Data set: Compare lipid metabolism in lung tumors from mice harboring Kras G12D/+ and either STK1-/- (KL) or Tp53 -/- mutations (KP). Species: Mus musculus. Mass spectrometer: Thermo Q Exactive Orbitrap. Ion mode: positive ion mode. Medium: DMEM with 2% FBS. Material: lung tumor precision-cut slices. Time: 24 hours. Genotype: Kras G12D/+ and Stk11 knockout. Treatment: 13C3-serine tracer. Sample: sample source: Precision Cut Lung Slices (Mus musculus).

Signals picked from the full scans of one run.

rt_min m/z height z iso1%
12.89 766.610 5.2e6 1 43
12.89 1557.232 3.4e6 1 96
12.89 1522.176 3.1e6 - -
12.89 1574.265 3.0e6 - -
12.89 841.641 2.1e6 1 24
12.89 791.658 1.2e6 1 51
12.89 860.613 1.2e6 - -
12.89 574.555 1.0e6 1 53
12.89 1563.220 9.0e5 1 110
12.89 1596.314 8.5e5 - -
12.89 1611.252 7.8e5 - -
12.89 1598.264 6.0e5 - -
12.90 808.666 6.6e6 1 65
12.90 716.558 2.3e6 - -
12.90 655.566 1.2e6 - -
12.90 1110.787 1.0e6 1 77
12.90 1583.283 5.6e5 - -
12.91 770.625 2.7e6 - -
12.91 708.557 2.7e6 1 47
12.91 1584.189 1.7e6 1 78
12.91 850.629 1.2e6 - -
12.91 1542.144 9.1e5 - -
12.91 1589.234 8.7e5 1 104
12.91 597.487 5.7e5 - -
12.92 1573.261 3.2e6 - -
12.92 1607.243 2.6e6 1 94
12.92 861.616 8.4e5 - -
12.92 1597.317 7.8e5 - -
12.92 1546.177 5.7e5 - -
12.93 1545.230 2.4e6 1 102
12.93 1575.268 1.8e6 - -
12.93 818.566 1.1e6 - -
12.93 717.562 1.1e6 - -
12.93 1529.235 9.1e5 1 120
12.93 1571.245 8.1e5 1 107
12.93 1468.129 6.9e5 - -
12.93 539.523 6.5e5 - -
12.93 946.718 4.3e6 1 76
12.93 766.574 3.9e6 1 72
12.93 1649.293 1.9e6 1 137
12.93 1566.237 1.3e6 - -
12.93 1626.343 8.4e5 - -
12.94 587.533 2.0e6 - -
12.94 676.527 1.6e6 1 28
12.94 849.624 1.3e6 - -
12.94 614.514 1.0e6 - -
12.94 802.677 6.9e5 1 71
12.95 805.680 1.1e6 - -
12.95 507.477 7.7e5 - -
12.95 598.504 7.3e5 - -
12.96 820.584 1.3e6 - -
12.96 805.594 1.2e6 - -
12.96 938.663 1.1e6 - -
12.96 841.576 6.9e5 - -
12.97 1137.806 1.0e6 1 66
12.98 1155.971 1.5e6 1 79
12.98 1356.909 8.4e5 - -
12.98 666.639 7.1e5 - -
12.99 1339.882 6.3e6 1 73
12.99 605.454 1.9e6 1 41
12.99 525.488 9.7e5 - -
12.99 821.587 8.8e5 - -
12.99 944.739 8.6e5 - -
12.99 931.807 8.1e5 - -
12.99 836.660 7.2e5 - -
12.99 774.637 7.0e5 - -
12.99 855.723 6.3e5 - -
13.00 862.632 5.5e6 - -
13.00 828.691 3.2e6 1 44
13.00 600.571 2.7e6 1 35
13.00 760.621 2.0e6 1 50
13.00 1724.464 1.7e6 - -
13.00 790.575 1.4e6 - -
13.00 954.724 1.4e6 1 55
13.00 538.519 1.3e6 - -
13.00 770.558 1.2e6 - -
13.00 1136.803 1.2e6 - -
13.00 883.757 1.0e6 - -
13.00 721.557 9.6e5 - -
13.00 1361.863 8.3e5 - -
13.00 542.514 6.5e5 - -
13.00 612.592 6.3e5 - -
13.00 1625.293 5.9e5 1 83
13.00 573.487 1.4e6 1 50
13.00 704.578 1.2e6 - -
13.00 708.543 1.1e6 - -
13.00 994.716 9.4e5 - -
13.00 630.619 7.1e5 - -
13.00 723.553 7.0e5 - -
13.00 692.521 6.3e5 - -
13.01 618.581 2.6e6 1 45
13.01 590.514 1.7e6 - -
13.01 826.632 1.5e6 1 47
13.01 591.517 1.1e6 - -
13.01 648.629 6.7e5 - -
13.01 518.369 5.6e5 - -
13.02 863.635 2.5e6 - -
13.02 885.764 2.4e6 - -
13.02 833.700 2.2e6 1 23
13.02 679.469 2.2e6 1 44
13.02 670.539 6.3e5 - -
13.02 944.769 6.2e5 - -
13.02 933.813 5.9e5 - -
13.03 621.485 4.5e6 1 43
13.03 914.663 2.2e6 1 67
13.03 846.600 1.8e6 - -
13.03 817.640 1.7e6 - -
13.03 581.493 1.4e6 - -
13.03 813.547 1.3e6 - -
13.03 813.620 1.1e6 - -
13.03 531.462 9.6e5 - -
13.03 810.655 7.0e5 - -
13.03 791.578 6.0e5 - -
13.04 799.642 2.4e6 1 27
13.04 718.597 1.5e6 1 64
13.04 748.622 7.8e5 - -
13.04 945.743 6.9e5 - -
13.04 806.606 6.5e5 - -
13.04 934.817 6.1e5 - -
13.05 562.555 6.8e5 - -
13.05 672.519 5.9e5 - -
13.05 1362.869 5.8e5 - -
13.06 1722.466 1.8e6 1 104
13.06 889.651 1.7e6 - -
13.06 847.603 1.3e6 - -
13.06 944.709 8.4e5 - -
13.06 798.638 4.1e6 - -
13.07 837.618 1.5e6 - -
13.07 886.767 1.4e6 - -
13.07 882.754 1.2e6 - -
13.07 1725.464 1.1e6 - -
13.07 837.547 9.5e5 - -
13.07 646.540 8.7e5 - -
13.07 804.625 7.7e5 - -
13.07 770.570 7.2e5 - -
13.07 841.577 6.0e5 - -
13.07 756.701 6.0e5 - -
13.07 640.529 5.6e5 - -
13.08 790.558 3.5e6 - -
13.08 821.650 1.7e6 1 34
13.08 1720.466 9.0e5 - -
13.08 788.544 7.6e5 - -
13.09 758.221 5.2e6 1 57
13.09 888.647 3.1e6 - -
13.09 839.690 2.2e6 1 33
13.09 756.591 1.7e6 1 63
13.09 1021.804 8.2e5 - -
13.09 937.826 6.4e5 - -
13.09 648.519 6.1e5 - -
13.10 848.652 2.3e6 1 58
13.10 1023.811 1.3e6 1 68
13.10 854.719 9.3e5 - -
13.11 704.559 6.7e6 1 45
13.11 655.469 2.7e6 1 41
13.11 867.717 2.0e6 - -
13.11 851.710 7.0e5 - -
13.12 748.610 3.4e6 - -
13.12 1721.467 1.4e6 - -
13.12 754.537 1.0e6 1 45
13.12 597.486 6.8e5 - -
13.12 789.547 5.8e5 - -
13.12 728.520 5.7e5 - -
13.13 592.530 3.1e6 1 41
13.13 829.678 6.4e5 - -
13.13 756.552 2.5e6 1 59
13.13 689.644 1.9e6 1 53
13.13 878.684 1.0e6 1 76
13.13 577.480 9.6e5 - -
13.13 902.790 9.4e5 - -
13.13 1020.801 9.4e5 - -
13.13 770.650 7.0e5 - -
13.13 999.811 5.7e5 - -
13.13 1025.818 5.5e5 - -
13.14 666.579 4.2e6 1 41
13.14 782.596 4.1e6 1 23
13.14 798.601 3.2e6 - -
13.14 810.681 2.4e6 - -
13.14 791.562 1.8e6 - -
13.14 929.738 1.7e6 1 36
13.14 868.721 1.5e6 1 73
13.14 975.743 1.5e6 - -
13.14 780.625 1.5e6 1 35
13.14 555.498 1.2e6 - -
13.14 839.553 9.5e5 - -
13.14 678.506 8.8e5 - -
13.14 748.585 8.4e5 1 70
13.14 780.553 7.7e5 - -
13.14 1232.002 7.0e5 1 91
13.14 1574.428 5.8e5 - -
13.14 887.632 5.8e5 - -
13.15 694.598 2.5e6 1 51
13.15 878.719 1.1e6 1 50
13.15 533.493 1.0e6 - -
13.15 641.606 8.3e5 - -
13.15 1048.758 8.2e5 1 89
13.15 927.732 7.3e5 - -
13.15 703.645 6.1e5 - -
13.15 731.541 6.1e5 - -
13.16 667.529 4.3e6 1 40
13.16 689.511 3.4e6 1 48
